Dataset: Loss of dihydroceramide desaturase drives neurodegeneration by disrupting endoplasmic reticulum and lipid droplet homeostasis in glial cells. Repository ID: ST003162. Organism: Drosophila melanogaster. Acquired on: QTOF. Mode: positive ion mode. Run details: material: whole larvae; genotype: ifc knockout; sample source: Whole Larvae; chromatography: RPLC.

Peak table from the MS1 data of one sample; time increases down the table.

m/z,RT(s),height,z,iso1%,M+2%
1555.499,66,4.3e3,-,-,-
1327.782,66,4.3e3,-,-,-
1167.806,66,4.2e3,-,-,-
1110.580,66,4.2e3,2,83,-
1264.463,66,4.1e3,-,-,-
1230.876,66,4.0e3,-,-,-
1230.638,66,3.9e3,-,-,-
1033.053,66,3.9e3,3,162,-
1158.807,66,3.5e3,-,-,-
1230.764,66,3.4e3,-,-,-
1242.509,66,3.3e3,-,-,-
1167.930,66,3.3e3,-,-,-
1299.847,66,3.2e3,-,-,-
1107.683,66,3.0e3,-,-,-
1165.561,66,3.0e3,-,-,-
1018.598,66,2.8e3,-,-,-
1030.052,66,2.8e3,-,-,-
1247.088,66,2.7e3,-,-,-
1531.166,66,2.7e3,-,-,-
1017.055,66,2.5e3,-,-,-
1327.198,66,2.5e3,-,-,-
1122.735,66,2.4e3,-,-,-
1120.161,66,2.1e3,-,-,-
1327.922,67,6.6e3,1,55,-
1551.499,67,6.1e3,3,221,-
296.258,67,5.4e3,-,-,-
1329.035,67,5.3e3,-,-,-
1329.192,67,5.1e3,-,-,-
1183.051,67,4.9e3,-,-,-
1110.782,67,4.9e3,-,-,-
1530.484,67,4.8e3,-,-,-
1331.060,67,4.2e3,-,-,-
1158.681,67,4.1e3,-,-,-
1114.443,67,3.7e3,-,-,-
1158.555,67,3.7e3,-,-,-
1233.872,67,3.5e3,3,140,-
1114.299,67,3.5e3,-,-,-
1242.286,67,3.3e3,-,-,-
1183.331,67,3.3e3,-,-,-
1530.820,67,3.2e3,-,-,-
